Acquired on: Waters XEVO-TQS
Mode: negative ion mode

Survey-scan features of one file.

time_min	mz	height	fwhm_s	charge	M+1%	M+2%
0.22	283.606	3.4e6	21	-	-	-
0.31	290.136	3.6e6	61	-	-	-
0.31	267.666	3.5e6	26	-	-	-
0.31	285.719	2.9e6	37	-	-	-
0.35	150.829	2.7e6	21	-	-	-
0.35	249.100	2.5e6	37	-	-	-
0.40	309.981	3.5e6	66	-	-	-
0.40	118.881	3.3e6	29	-	-	-
0.44	157.167	2.8e6	34	-	-	-
0.44	213.185	2.5e6	24	-	-	-
0.48	289.560	3.4e6	34	-	-	-
0.48	310.237	3.0e6	21	-	-	-
0.48	237.705	2.9e6	24	-	-	-
0.48	197.116	2.7e6	13	-	-	-
0.48	241.930	2.7e6	18	-	-	-
0.53	211.201	3.2e6	18	-	-	-
0.53	298.906	3.1e6	26	-	-	-
0.53	157.103	3.0e6	16	-	-	-
0.53	213.057	2.9e6	100	-	-	-
0.53	200.573	2.8e6	18	-	-	-
0.53	169.203	2.8e6	16	-	-	-
0.57	221.060	3.6e6	34	-	-	-
0.57	201.278	3.6e6	90	-	-	-
0.57	263.504	3.4e6	40	-	-	-
0.57	268.114	3.2e6	40	-	-	-
0.57	171.124	3.2e6	69	-	-	-
0.57	185.721	3.2e6	32	-	-	-
0.62	217.475	3.6e6	21	-	-	-
0.62	309.725	2.9e6	32	-	-	-
0.62	210.945	2.9e6	55	-	-	-
0.66	172.980	3.1e6	21	-	-	-
0.66	168.563	3.0e6	16	-	-	-
0.66	220.804	2.8e6	18	-	-	-
0.70	238.025	3.3e6	37	-	-	-
0.70	237.769	3.2e6	34	-	-	-
0.70	292.889	3.1e6	32	-	-	-
0.70	213.121	3.1e6	50	-	-	-
0.70	158.383	2.9e6	37	-	-	-
0.70	293.401	2.8e6	24	-	-	-
0.70	114.464	2.7e6	32	-	-	-
0.75	212.737	3.3e6	37	-	-	-
0.75	174.837	3.2e6	32	-	-	-
0.75	240.586	2.7e6	50	-	-	-
0.79	237.833	3.4e6	71	-	-	-
0.79	235.592	3.2e6	29	-	-	-
0.79	186.169	3.1e6	29	-	-	-
0.79	197.116	3.0e6	26	-	-	-
0.79	237.641	2.5e6	24	-	-	-
0.79	236.361	2.4e6	29	-	-	-
0.84	264.977	3.6e6	55	-	-	-
0.84	285.783	3.3e6	58	-	-	-
0.84	241.802	3.2e6	24	-	-	-
0.84	285.591	3.2e6	32	-	-	-
0.84	151.021	2.5e6	32	-	-	-
0.88	265.105	3.7e6	76	-	-	-
0.88	137.768	3.3e6	32	-	-	-
0.88	339.429	3.2e6	24	-	-	-
0.88	291.544	3.1e6	21	-	-	-
0.92	157.231	3.6e6	34	-	-	-
0.92	380.783	3.5e6	24	-	-	-
0.92	243.275	3.4e6	29	-	-	-
0.97	156.847	3.3e6	82	-	-	-
0.97	283.606	3.0e6	47	-	-	-
0.97	185.465	2.4e6	21	-	-	-
1.01	291.736	3.6e6	47	-	-	-
1.01	99.802	2.3e6	16	-	-	-
1.05	115.232	3.7e6	34	-	-	-
1.05	292.184	2.5e6	32	-	-	-
1.05	150.829	2.2e6	18	-	-	-
1.10	289.624	3.7e6	61	-	-	-
1.10	186.105	3.5e6	69	-	-	-
1.10	285.655	3.2e6	42	-	-	-
1.10	168.563	3.1e6	29	-	-	-
1.10	290.072	3.0e6	50	-	-	-
1.10	309.661	2.6e6	37	-	-	-
1.14	239.113	3.7e6	84	-	-	-
1.14	119.201	3.7e6	103	-	-	-
1.14	240.650	3.4e6	97	-	-	-
1.14	310.301	3.1e6	42	-	-	-
1.14	170.996	2.9e6	55	-	-	-
1.14	169.203	2.8e6	66	-	-	-
1.14	240.522	2.2e6	18	-	-	-
1.19	338.853	3.8e6	90	-	-	-
1.19	212.993	3.7e6	21	-	-	-
1.19	141.225	2.2e6	29	-	-	-
1.23	274.644	3.3e6	18	-	-	-
1.23	292.697	3.3e6	63	-	-	-
1.23	218.947	3.2e6	66	-	-	-
1.23	249.036	2.8e6	53	-	-	-
1.23	241.354	2.6e6	42	-	-	-
1.27	196.796	3.3e6	50	-	-	-
1.27	168.627	3.0e6	84	-	-	-
1.32	248.908	3.7e6	61	-	-	-
1.32	221.124	3.5e6	47	-	-	-
1.32	197.180	3.4e6	76	-	-	-
1.32	237.961	3.2e6	97	-	-	-
1.32	293.273	3.2e6	37	-	-	-
1.32	285.719	2.5e6	18	-	-	-
1.32	310.557	2.2e6	24	-	-	-
1.36	248.844	3.8e6	71	-	-	-
1.36	238.665	3.7e6	16	-	-	-
1.36	293.081	3.6e6	29	-	-	-
1.36	218.179	3.5e6	100	-	-	-
1.36	293.337	3.4e6	34	-	-	-
1.36	382.959	3.3e6	50	-	-	-
1.36	298.970	3.2e6	42	-	-	-
1.36	150.957	3.1e6	32	-	-	-
1.36	309.853	3.1e6	55	-	-	-
1.36	248.780	2.9e6	58	-	-	-
1.36	171.060	2.9e6	32	-	-	-
1.36	309.789	2.8e6	37	-	-	-
1.41	138.088	3.6e6	55	-	-	-
1.41	267.986	3.6e6	32	-	-	-
1.41	175.157	3.5e6	40	-	-	-
1.41	374.637	3.3e6	26	-	-	-
1.41	156.719	3.1e6	16	-	-	-
1.41	264.913	3.0e6	34	-	-	-
1.41	118.689	3.0e6	58	-	-	-
1.41	265.233	2.7e6	42	-	-	-
1.41	213.121	2.5e6	16	-	-	-
1.45	374.573	3.6e6	37	-	-	-
1.45	118.753	3.6e6	82	-	-	-
1.45	374.701	3.5e6	29	-	-	-
1.45	310.237	3.4e6	50	-	-	-
1.45	116.384	3.3e6	74	-	-	-
1.45	221.060	3.2e6	53	-	-	-
1.45	235.976	3.1e6	11	-	-	-
1.45	268.690	2.8e6	21	-	-	-
1.45	242.122	2.7e6	34	-	-	-
1.49	241.994	3.4e6	55	-	-	-
1.49	217.923	3.4e6	100	-	-	-
1.49	156.783	3.3e6	40	-	-	-
1.49	274.836	3.2e6	50	-	-	-
1.49	380.975	3.0e6	26	-	-	-
1.49	276.884	2.7e6	21	-	-	-
1.49	236.168	2.5e6	40	-	-	-
1.49	185.849	2.5e6	26	-	-	-
1.49	267.666	2.4e6	18	-	-	-
1.54	218.243	3.8e6	45	-	-	-
1.54	197.116	3.8e6	32	-	-	-
1.54	275.028	3.6e6	32	-	-	-
1.54	172.660	3.6e6	47	-	-	-
1.54	218.115	3.6e6	108	-	-	-
1.54	383.151	3.5e6	53	-	-	-
1.54	140.713	3.4e6	24	-	-	-
1.54	218.755	3.2e6	37	-	-	-
1.54	267.474	3.2e6	58	-	-	-
1.54	220.996	3.2e6	74	-	-	-
1.54	140.777	3.0e6	29	-	-	-
1.54	299.098	2.9e6	29	-	-	-
1.54	192.891	2.9e6	42	-	-	-
1.54	374.509	2.9e6	26	-	-	-
1.54	424.952	2.8e6	40	-	-	-
1.54	171.252	2.8e6	26	-	-	-
1.54	268.178	2.6e6	24	-	-	-
1.54	219.139	2.6e6	37	-	-	-
1.54	298.906	2.4e6	45	-	-	-
1.54	220.612	2.4e6	21	-	-	-
1.58	174.645	3.7e6	26	-	-	-
1.58	217.731	3.5e6	69	-	-	-
1.58	374.829	3.4e6	26	-	-	-
1.58	374.957	3.2e6	34	-	-	-
1.58	277.012	3.1e6	26	-	-	-
1.58	196.604	3.1e6	11	-	-	-
1.58	199.037	2.9e6	29	-	-	-
1.58	375.149	2.9e6	29	-	-	-
1.58	220.676	2.7e6	21	-	-	-
1.58	184.824	2.6e6	18	-	-	-
1.58	186.809	2.4e6	16	-	-	-
1.58	237.385	2.2e6	18	-	-	-
1.63	173.108	3.8e6	37	-	-	-
1.63	243.275	3.7e6	26	-	-	-
1.63	219.011	3.7e6	50	-	-	-
1.63	118.881	3.5e6	58	-	-	-
1.63	168.691	3.1e6	37	-	-	-
1.63	339.173	3.1e6	24	-	-	-
1.63	175.221	3.0e6	29	-	-	-
1.63	119.265	2.9e6	18	-	-	-
1.63	217.667	2.7e6	34	-	-	-
1.63	201.342	2.7e6	32	-	-	-
1.63	424.696	2.6e6	34	-	-	-
1.67	210.112	3.8e6	29	-	-	-
1.67	196.860	3.7e6	26	-	-	-
1.67	138.024	3.7e6	69	-	-	-
1.67	239.241	3.6e6	34	-	-	-
1.67	217.859	3.5e6	76	-	-	-
1.67	155.054	3.2e6	13	-	-	-
1.67	154.798	3.0e6	18	-	-	-
1.67	212.929	3.0e6	32	-	-	-
1.67	220.804	2.9e6	24	-	-	-
1.67	146.731	2.8e6	50	-	-	-
1.67	147.051	2.7e6	29	-	-	-
1.67	220.292	2.5e6	26	-	-	-
1.67	309.981	2.4e6	26	-	-	-
1.67	137.640	2.4e6	13	-	-	-
1.67	210.881	2.4e6	13	-	-	-
1.71	174.773	3.7e6	37	-	-	-
1.71	175.029	3.4e6	45	-	-	-
1.71	174.709	3.3e6	45	-	-	-
1.71	219.203	2.8e6	21	-	-	-
1.71	225.669	2.7e6	29	-	-	-
1.71	222.852	2.6e6	18	-	-	-
1.71	169.267	2.5e6	40	-	-	-
1.71	424.760	2.5e6	24	-	-	-
1.71	146.987	2.2e6	32	-	-	-
1.76	172.852	3.7e6	42	-	-	-
1.76	172.980	3.6e6	42	-	-	-
1.76	218.883	3.4e6	21	-	-	-
1.76	58.442	3.3e6	40	-	-	-
1.76	209.728	3.2e6	16	-	-	-
1.76	172.788	3.1e6	34	-	-	-
1.76	218.819	3.1e6	45	-	-	-
1.76	209.984	3.0e6	21	-	-	-
1.76	225.861	2.9e6	26	-	-	-
1.76	225.733	2.7e6	24	-	-	-
1.76	225.605	2.5e6	16	-	-	-
1.76	226.181	2.4e6	18	-	-	-
1.76	192.827	2.4e6	26	-	-	-
1.76	210.176	2.3e6	24	-	-	-
1.80	154.926	3.7e6	16	-	-	-
1.80	146.859	3.6e6	16	-	-	-
1.80	146.795	3.1e6	29	-	-	-
1.80	225.989	2.9e6	24	-	-	-
1.80	193.019	2.4e6	16	-	-	-
1.80	160.624	2.0e6	34	-	-	-
1.85	424.824	3.2e6	29	-	-	-
1.85	225.797	2.6e6	18	-	-	-
1.85	159.216	2.2e6	18	-	-	-
1.85	168.627	2.1e6	26	-	-	-
1.89	424.888	3.4e6	37	-	-	-
1.89	209.792	3.4e6	26	-	-	-
1.89	255.438	3.3e6	13	-	-	-
1.89	425.080	3.0e6	26	-	-	-
1.93	425.144	2.9e6	21	-	-	-
1.93	158.511	2.7e6	13	-	-	-
2.02	160.816	1.7e6	24	-	-	-
2.06	225.925	1.7e6	21	-	-	-
2.11	282.838	3.0e6	11	-	-	-
2.11	125.476	1.8e6	24	-	-	-
2.15	146.923	2.0e6	32	-	-	-
2.15	151.085	1.4e6	13	-	-	-
2.20	217.475	1.5e6	55	-	-	-
2.20	179.254	1.4e6	16	-	-	-
2.24	290.776	1.9e6	13	-	-	-
2.24	397.938	1.5e6	32	-	-	-
2.24	118.945	1.3e6	26	-	-	-
2.28	203.902	1.9e6	24	-	-	-
2.28	157.103	1.8e6	24	-	-	-
2.28	60.043	1.2e6	37	-	-	-
2.28	169.331	9.1e5	16	-	-	-
2.33	114.464	2.4e6	45	-	-	-
2.33	496.006	9.8e5	11	-	-	-
2.37	283.670	1.3e6	24	-	-	-
2.37	136.552	9.8e5	18	-	-	-
2.37	175.029	9.1e5	21	-	-	-
2.42	397.746	1.7e6	29	-	-	-
2.42	398.003	1.3e6	40	-	-	-
2.42	202.750	9.8e5	24	-	-	-
2.42	215.170	9.2e5	26	-	-	-
2.46	162.993	1.7e6	29	-	-	-
2.46	163.057	1.7e6	18	-	-	-
2.46	178.998	1.4e6	18	-	-	-
2.46	143.850	1.2e6	26	-	-	-
2.50	115.232	2.7e6	63	-	-	-
2.50	126.116	2.5e6	71	-	-	-
2.50	162.737	2.3e6	13	-	-	-
2.50	217.923	2.3e6	11	-	-	-
2.50	160.752	1.9e6	21	-	-	-
2.50	315.167	1.9e6	16	-	-	-
2.50	124.195	1.9e6	69	-	-	-
2.50	162.929	1.8e6	29	-	-	-
2.50	157.231	1.5e6	34	-	-	-
2.50	163.121	1.5e6	11	-	-	-
2.50	315.295	1.2e6	18	-	-	-
2.50	205.887	9.1e5	40	-	-	-
2.55	161.008	2.1e6	16	-	-	-
2.55	164.850	1.8e6	29	-	-	-
2.55	314.975	1.7e6	32	-	-	-
2.55	162.865	1.6e6	16	-	-	-
2.55	160.432	1.6e6	45	-	-	-
2.55	162.353	1.5e6	13	-	-	-
2.55	288.279	1.2e6	32	-	-	-
2.59	134.759	2.4e6	37	-	-	-
2.59	215.042	2.3e6	24	-	-	-
2.59	162.801	2.3e6	24	-	-	-
2.59	315.039	2.2e6	24	-	-	-
2.59	125.604	2.1e6	71	-	-	-
2.59	161.136	1.8e6	16	-	-	-
2.59	314.590	1.6e6	29	-	-	-
2.59	232.199	1.6e6	53	-	-	-
2.59	161.072	1.4e6	32	-	-	-
2.59	196.796	1.3e6	47	-	-	-
2.59	143.914	1.1e6	16	-	-	-
2.59	174.645	1.0e6	29	-	-	-
2.64	214.722	2.4e6	29	-	-	-
2.64	214.466	2.3e6	16	-	-	-
2.64	114.400	2.0e6	16	-	-	-
2.64	214.914	2.0e6	42	-	-	-
2.64	218.115	2.0e6	26	-	-	-
2.64	212.673	1.9e6	50	-	-	-
2.64	117.281	1.8e6	26	-	-	-
2.64	212.929	1.6e6	53	-	-	-
2.64	214.530	1.5e6	26	-	-	-
2.64	213.121	1.5e6	47	-	-	-
2.64	223.621	1.5e6	29	-	-	-
2.64	214.594	1.5e6	47	-	-	-
2.64	214.978	1.4e6	45	-	-	-
2.64	314.910	1.3e6	47	-	-	-
2.64	164.593	1.3e6	16	-	-	-
2.64	203.710	1.2e6	29	-	-	-
2.64	203.646	1.2e6	16	-	-	-
2.64	218.883	1.2e6	24	-	-	-
2.64	235.848	1.2e6	32	-	-	-
2.64	175.157	1.2e6	24	-	-	-
2.64	205.823	1.0e6	24	-	-	-
2.68	134.503	3.1e6	18	-	-	-
2.68	214.786	2.7e6	26	-	-	-
2.68	123.427	2.6e6	24	-	-	-
2.68	201.278	2.6e6	61	-	-	-
2.68	212.993	2.4e6	16	-	-	-
2.68	115.296	2.1e6	24	-	-	-
2.68	214.658	2.0e6	34	-	-	-
2.68	283.350	2.0e6	42	-	-	-
2.68	314.782	2.0e6	26	-	-	-
2.68	215.106	1.8e6	29	-	-	-
2.68	212.865	1.8e6	21	-	-	-
2.68	203.006	1.7e6	24	-	-	-
2.68	222.020	1.6e6	16	-	-	-
2.68	124.259	1.5e6	47	-	-	-
2.68	132.454	1.5e6	26	-	-	-
2.68	217.795	1.4e6	21	-	-	-
2.68	157.103	1.4e6	29	-	-	-
2.68	218.243	1.3e6	24	-	-	-
2.68	213.185	1.2e6	16	-	-	-
2.68	206.079	1.0e6	16	-	-	-
2.72	123.811	3.6e6	42	-	-	-
2.72	114.720	3.4e6	50	-	-	-
2.72	123.491	3.3e6	21	-	-	-
2.72	125.860	3.1e6	29	-	-	-
2.72	114.528	3.1e6	61	-	-	-
2.72	124.067	3.0e6	55	-	-	-
2.72	124.131	2.9e6	63	-	-	-
2.72	134.951	2.6e6	37	-	-	-
2.72	136.744	2.3e6	18	-	-	-
2.72	132.518	2.1e6	40	-	-	-
2.72	221.508	2.0e6	29	-	-	-
2.72	133.094	2.0e6	34	-	-	-
2.72	221.764	1.8e6	13	-	-	-
2.72	203.134	1.8e6	29	-	-	-
2.72	164.722	1.7e6	21	-	-	-
2.72	205.759	1.5e6	18	-	-	-
2.72	212.417	1.5e6	16	-	-	-
2.72	224.069	1.5e6	21	-	-	-
2.72	116.448	1.4e6	13	-	-	-
2.72	137.064	1.3e6	45	-	-	-
2.72	203.582	1.1e6	34	-	-	-
2.72	173.044	1.0e6	34	-	-	-
2.72	288.920	1.0e6	16	-	-	-
2.72	203.838	9.7e5	29	-	-	-
2.72	203.326	8.1e5	32	-	-	-
2.77	214.850	3.8e6	24	-	-	-
2.77	114.592	3.5e6	53	-	-	-
2.77	132.838	3.2e6	37	-	-	-
2.77	232.455	3.1e6	11	-	-	-
2.77	237.065	3.1e6	37	-	-	-
2.77	234.504	2.6e6	42	-	-	-
2.77	237.129	2.5e6	29	-	-	-
2.77	233.288	2.3e6	37	-	-	-
2.77	223.941	2.2e6	29	-	-	-
2.77	233.352	2.2e6	21	-	-	-
2.77	203.262	2.0e6	18	-	-	-
2.77	223.685	2.0e6	29	-	-	-
2.77	223.813	1.9e6	32	-	-	-
2.77	125.412	1.8e6	24	-	-	-
2.77	231.815	1.8e6	21	-	-	-
2.77	225.541	1.7e6	24	-	-	-
2.77	223.301	1.7e6	18	-	-	-
2.77	212.609	1.6e6	16	-	-	-
2.77	221.636	1.6e6	26	-	-	-
2.77	225.669	1.5e6	29	-	-	-
2.77	232.391	1.5e6	40	-	-	-
2.77	220.932	1.3e6	24	-	-	-
2.77	231.751	1.3e6	34	-	-	-
2.77	136.488	1.2e6	21	-	-	-
2.77	221.380	1.1e6	34	-	-	-
2.77	214.402	1.1e6	24	-	-	-
2.77	221.892	1.1e6	16	-	-	-
2.77	238.857	1.0e6	24	-	-	-
2.77	221.316	1.0e6	16	-	-	-
2.77	235.656	9.7e5	16	-	-	-
2.77	169.139	9.5e5	13	-	-	-
2.77	224.133	8.7e5	21	-	-	-
2.81	123.747	3.1e6	50	-	-	-
2.81	223.557	2.3e6	29	-	-	-
2.81	298.842	2.1e6	18	-	-	-
2.81	223.493	2.0e6	34	-	-	-
2.81	223.429	1.8e6	24	-	-	-
2.81	224.005	1.7e6	29	-	-	-
2.81	218.179	1.6e6	18	-	-	-
2.81	135.207	1.6e6	24	-	-	-
